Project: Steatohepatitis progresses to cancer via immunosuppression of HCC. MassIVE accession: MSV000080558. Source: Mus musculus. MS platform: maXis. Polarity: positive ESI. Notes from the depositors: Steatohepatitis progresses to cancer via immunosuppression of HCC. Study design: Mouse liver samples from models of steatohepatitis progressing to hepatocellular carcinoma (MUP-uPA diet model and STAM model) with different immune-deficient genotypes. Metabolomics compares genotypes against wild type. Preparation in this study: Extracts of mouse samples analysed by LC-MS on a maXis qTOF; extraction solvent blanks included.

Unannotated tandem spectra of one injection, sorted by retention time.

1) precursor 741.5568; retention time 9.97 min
ions = [(380.2879, 100), (381.2906, 73), (379.2825, 61), (265.2555, 27), (563.4109, 26), (413.2247, 22), (385.2652, 20), (563.9092, 20), (564.4134, 20), (382.2933, 20), (415.2190, 13), (355.1945, 8), (386.7638, 8), (135.1173, 8), (561.9104, 7), (339.2945, 7), (386.2634, 7), (738.5470, 7), (385.7601, 7), (411.2215, 7), (414.2220, 6), (384.2658, 6), (383.7626, 6), (565.4058, 6), (135.0117, 6), (739.5608, 5), (231.0176, 5), (564.9072, 5)]

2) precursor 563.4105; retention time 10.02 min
ions = [(385.2620, 100), (385.7648, 62), (563.4086, 57), (561.4113, 52), (413.2183, 44), (560.3884, 36), (135.1171, 33), (265.2523, 33), (357.3043, 30), (384.2636, 30), (386.7563, 29), (383.7649, 24), (386.2622, 24), (273.0672, 20), (83.0853, 19), (221.0023, 19), (109.0993, 17), (245.0361, 17), (355.1980, 17), (387.2685, 17), (339.2826, 16), (145.0856, 16), (231.0214, 16), (410.2262, 16), (392.2213, 15), (336.1731, 15), (416.2198, 15), (383.3583, 15)]

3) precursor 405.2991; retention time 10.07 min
ions = [(405.2978, 100), (171.1411, 20), (172.1467, 6), (265.2552, 6), (385.2598, 4), (386.2689, 4), (403.2126, 3), (373.8634, 3), (387.7690, 2), (130.0829, 2), (262.1159, 2), (170.9943, 2), (179.1494, 2), (213.0282, 2), (76.0446, 2), (83.0834, 2), (247.2372, 2), (121.1032, 2), (231.0096, 2), (251.1008, 2), (361.7705, 2), (385.7563, 2), (95.0801, 2), (247.0662, 2), (376.2846, 2), (351.1844, 1), (386.2057, 1), (155.0058, 1)]

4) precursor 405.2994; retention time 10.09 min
ions = [(405.2971, 100), (171.1385, 27), (290.0798, 4), (339.2780, 3), (351.2576, 3), (207.1300, 3), (172.1436, 3), (385.7652, 3), (363.7820, 2), (135.1185, 2), (205.1217, 2), (337.2058, 2), (385.2667, 2), (265.2536, 2), (376.2640, 2), (97.0983, 2), (161.9448, 2), (235.0706, 2), (311.1420, 2), (201.0264, 2), (265.2299, 2), (321.2073, 2), (354.1935, 2), (185.1357, 1), (189.0051, 1), (277.1677, 1), (79.0517, 1), (203.0300, 1)]

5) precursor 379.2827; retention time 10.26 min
ions = [(379.2830, 100), (377.2703, 23), (129.0668, 3), (331.2248, 2), (357.1989, 2), (221.1539, 2), (191.0303, 2), (287.2068, 2), (360.3216, 2), (215.9924, 2), (179.0935, 2), (261.1765, 2), (156.1368, 2), (178.1339, 2), (137.1347, 1), (349.2255, 1), (331.1865, 1), (339.1310, 1), (333.2319, 1), (118.0847, 1), (244.1540, 1), (263.2312, 1), (354.2221, 1), (267.1930, 1), (296.2090, 1), (243.0444, 1), (376.8717, 1), (131.0674, 1)]

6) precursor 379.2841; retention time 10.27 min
ions = [(379.2843, 100), (377.2682, 15), (331.2200, 2), (313.2014, 1), (179.0934, 1), (135.1287, 1), (84.0763, 1), (195.1029, 1), (363.2726, 1), (223.1472, 1), (295.2229, 1), (133.0955, 1), (291.1488, 1), (337.2833, 1), (376.4625, 1)]

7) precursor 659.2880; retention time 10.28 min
ions = [(659.2881, 100), (301.2145, 35), (351.2284, 5), (657.4696, 5), (379.2915, 5), (339.2854, 3), (302.2189, 3), (583.2500, 3), (639.3124, 3), (495.2648, 3), (345.2008, 2), (401.2689, 2), (387.3227, 2), (638.3145, 2), (340.2939, 2), (382.2602, 2), (656.4432, 2), (247.2151, 2), (381.3031, 2), (656.5012, 2), (181.0249, 2), (130.0681, 2), (655.5283, 2), (657.5621, 1), (242.2105, 1), (248.1808, 1), (275.2614, 1), (393.3031, 1)]

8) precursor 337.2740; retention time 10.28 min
ions = [(337.2732, 100), (331.2273, 5), (303.2329, 4), (312.2327, 4), (335.2552, 4), (135.0708, 4), (239.2326, 3), (149.0223, 3), (163.1531, 3), (220.1436, 3), (82.0714, 3), (216.0748, 3), (335.1099, 2), (84.0813, 2), (263.2439, 2), (97.0987, 2), (169.1911, 2), (179.0703, 2), (123.1201, 2), (211.1609, 2), (297.1389, 2), (335.0502, 2), (212.0374, 2), (331.9758, 2), (334.8640, 2), (335.2958, 2), (163.1088, 2), (211.2601, 1)]

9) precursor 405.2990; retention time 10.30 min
ions = [(405.2988, 100), (166.0883, 22), (120.0827, 6), (221.1726, 4), (329.0843, 3), (403.2465, 3), (387.3157, 3), (197.0660, 3), (250.1852, 3), (386.3098, 3), (191.1465, 2), (399.1949, 2), (107.0857, 2), (192.1472, 2), (234.1868, 2), (257.2346, 2), (331.2291, 2), (339.2205, 2), (403.1260, 2), (100.1238, 2), (171.1246, 2), (351.2891, 2), (369.2401, 2), (384.0526, 2), (139.1488, 2), (150.0635, 2), (168.0985, 2), (173.1369, 2)]

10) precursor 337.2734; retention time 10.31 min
ions = [(337.2742, 100), (331.2249, 3), (335.2981, 2), (131.1031, 1), (98.1035, 1), (289.2164, 1), (165.0878, 1), (310.3097, 1), (188.1638, 1), (133.0982, 1), (81.0672, 1), (229.1636, 1), (293.2120, 1), (175.0311, 1), (319.2512, 1), (313.2164, 1), (291.2274, 1), (257.2213, 1), (314.7454, 1), (279.1237, 1), (83.0803, 1), (201.1622, 1), (225.0808, 1), (253.1276, 1), (125.0961, 1), (265.2532, 1), (335.2262, 1), (335.3471, 1)]

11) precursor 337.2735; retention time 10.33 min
ions = [(337.2738, 100), (331.2195, 8), (313.2087, 3), (316.2029, 3), (332.2205, 3), (233.0801, 2), (314.0318, 2), (121.1009, 2), (317.2976, 2), (79.0545, 2), (183.0902, 2), (303.2543, 2), (177.0396, 2), (208.1544, 2), (189.0041, 2), (212.0843, 2), (300.3229, 2), (303.1643, 2), (303.2171, 2), (331.1846, 2), (332.8971, 2), (166.0676, 2), (257.2534, 2), (256.2641, 2), (295.2256, 2), (321.2415, 1), (334.3078, 1), (257.8833, 1)]

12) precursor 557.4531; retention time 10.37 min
ions = [(301.2134, 100), (302.2193, 17), (555.3598, 7), (555.4006, 5), (217.1602, 3), (541.3971, 3), (278.1479, 2), (539.4697, 2)]

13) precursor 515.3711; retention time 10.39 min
ions = [(515.3735, 100), (513.3561, 93), (497.3550, 10), (512.3448, 9), (513.2875, 9), (142.0289, 8), (191.1081, 8), (239.2362, 8), (512.2965, 7), (109.1007, 6), (257.2492, 5), (495.3369, 5), (499.3958, 5), (302.2273, 4), (412.2734, 4), (494.5744, 4), (123.0834, 4), (485.2681, 4), (168.0101, 4), (221.1978, 4), (120.0752, 4), (512.2449, 4), (497.3206, 4), (233.2029, 4), (176.1112, 4), (280.1375, 4), (324.1857, 4), (161.1297, 4)]

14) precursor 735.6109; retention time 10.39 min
ions = [(365.3057, 100), (393.2990, 94), (363.2873, 31), (394.3038, 27), (379.2839, 23), (733.5083, 13), (366.3084, 13), (329.2469, 11), (364.2937, 9), (137.0481, 9), (377.2656, 8), (365.1835, 6), (395.3097, 5), (101.0719, 5), (380.2857, 5), (733.5673, 4), (367.3156, 4), (394.2644, 4), (397.2877, 4), (732.5764, 4), (184.0749, 4), (330.2572, 3), (411.2600, 3), (251.1888, 3), (191.1258, 3), (732.5369, 3), (733.4191, 2), (279.2545, 2)]

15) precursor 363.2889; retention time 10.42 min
ions = [(363.2883, 100), (361.2386, 1)]

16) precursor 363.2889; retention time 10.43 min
ions = [(363.2889, 100), (361.2852, 1), (357.2269, 1), (198.1705, 1), (262.8428, 1), (354.0973, 1), (168.1917, 1), (357.2717, 1), (279.2205, 1), (101.0565, 1), (209.0786, 1), (201.1413, 1)]

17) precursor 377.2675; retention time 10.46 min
ions = [(377.2692, 100), (375.2898, 8), (357.1933, 7), (341.3042, 6), (339.1846, 5), (354.1993, 5), (267.2701, 5), (285.2778, 4), (359.3318, 4), (361.2785, 4), (157.0178, 4), (359.2605, 4), (189.0089, 3), (342.3351, 3), (174.9989, 3), (199.0322, 3), (286.2263, 3), (266.2123, 3), (123.1203, 3), (173.1220, 3), (255.0826, 3), (375.2581, 3), (357.2290, 2), (185.0511, 2), (219.0568, 2), (268.2756, 2), (302.7717, 2), (336.0763, 2)]

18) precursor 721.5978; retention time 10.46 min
ions = [(363.2892, 100), (365.3023, 61), (364.2932, 20), (381.3011, 18), (379.2841, 15), (366.3054, 13), (719.5807, 11), (719.4956, 6), (184.0758, 6), (685.4281, 5), (394.3114, 5), (295.2316, 4), (377.1845, 4), (305.2498, 4), (111.1198, 4), (352.2875, 4), (718.5073, 4), (132.1017, 4), (653.5390, 4), (701.4868, 4), (363.2488, 4), (203.0895, 3), (718.5938, 3), (294.2950, 3), (303.2143, 3), (505.4125, 3), (542.5316, 3), (685.4780, 3)]

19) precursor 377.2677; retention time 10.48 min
ions = [(377.2678, 100), (357.1961, 12), (341.3102, 11), (267.2732, 11), (339.1829, 7), (375.2548, 6), (359.3182, 6), (375.3038, 5), (357.2809, 5), (360.2056, 4), (121.0947, 4), (184.9889, 4), (203.0187, 4), (336.1983, 3), (335.7668, 3), (181.0543, 3), (255.0932, 3), (241.0732, 3), (166.9992, 2), (95.0840, 2), (337.2395, 2), (375.1373, 2), (333.1272, 2), (334.2666, 2), (157.0139, 2), (185.0151, 2), (209.0729, 2), (249.1842, 2)]

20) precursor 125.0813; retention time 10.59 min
ions = [(115.9653, 100)]

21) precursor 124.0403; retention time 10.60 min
ions = [(124.0405, 100), (96.0425, 3)]

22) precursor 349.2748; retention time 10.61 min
ions = [(349.2734, 100), (347.2435, 8), (325.1327, 6), (306.2510, 6), (140.1068, 6), (157.8676, 5), (207.1689, 5), (241.0788, 5), (241.0536, 5), (86.0955, 4), (229.0204, 4), (179.1239, 4), (172.0759, 3), (281.0856, 3), (236.1762, 3), (307.2304, 3)]

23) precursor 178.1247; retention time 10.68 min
ions = [(178.1260, 100), (119.0527, 18), (139.0940, 6), (161.0706, 5), (159.0665, 5)]

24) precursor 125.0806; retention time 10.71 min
ions = [(125.0811, 100), (116.9729, 19), (106.0308, 17), (84.9606, 12), (80.0562, 12), (84.0432, 11)]

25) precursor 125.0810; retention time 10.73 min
ions = [(101.9528, 100)]

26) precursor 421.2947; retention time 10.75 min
ions = [(421.2957, 100), (419.3445, 11), (403.3293, 11), (419.2784, 10), (338.9873, 9), (181.1431, 8), (367.1944, 8), (89.0615, 7), (183.0506, 7), (365.0564, 7), (167.1069, 6), (375.3201, 6), (419.2184, 6), (400.2809, 6), (137.1349, 5), (203.1830, 5), (223.1098, 5), (382.3010, 5), (337.1545, 5), (402.3762, 5), (132.1041, 5), (365.2009, 5), (401.8192, 5), (243.0979, 5), (382.2188, 5), (269.1982, 4), (401.3266, 4), (348.1915, 4)]

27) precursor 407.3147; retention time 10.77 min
ions = [(407.3102, 100), (367.1977, 11), (405.1811, 10), (81.0683, 9), (405.2377, 8), (85.0990, 7), (90.9777, 7), (227.0493, 7), (113.1254, 7), (246.9020, 7), (228.9527, 7), (339.2226, 7), (390.2893, 7), (247.0882, 6), (189.1525, 6), (185.0091, 6), (229.1330, 6), (373.2882, 6), (398.8373, 6), (245.2275, 5), (404.0019, 5), (239.0646, 5), (344.8093, 5), (199.0265, 4), (364.1506, 4), (386.2122, 3)]

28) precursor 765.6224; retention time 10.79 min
ions = [(407.3143, 100), (381.2991, 28), (408.3228, 17), (382.3102, 13), (101.0717, 11), (407.2618, 7), (762.5245, 7), (763.5381, 6), (379.2830, 5), (409.2891, 5), (184.0745, 5), (761.5287, 5), (411.3356, 4), (251.1998, 4), (304.1727, 4), (93.0766, 4), (244.1701, 4), (379.2205, 4), (408.4479, 4), (762.4403, 4), (697.9566, 4), (573.4117, 4), (135.1131, 4), (194.1295, 4), (381.1938, 4), (192.0966, 4), (339.2931, 4), (164.9217, 3)]

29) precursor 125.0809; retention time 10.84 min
ions = [(125.0839, 100), (115.9649, 20), (116.9749, 17), (106.0736, 12), (79.0340, 11)]

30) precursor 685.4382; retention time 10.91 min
ions = [(685.4380, 100), (319.2390, 4), (682.5544, 3), (121.1075, 3), (683.4869, 3), (419.3115, 3), (118.0931, 3), (408.1778, 3), (611.5092, 3), (683.3251, 3), (387.1325, 3), (683.3817, 3), (222.1444, 3), (459.3361, 3), (512.7114, 3), (106.0642, 2), (136.1217, 2), (682.4784, 2), (111.0831, 2), (166.9450, 2), (331.2783, 2), (332.2010, 2), (563.3821, 2), (515.3833, 2), (677.8146, 2), (213.1268, 2), (291.1798, 2), (121.9820, 2)]
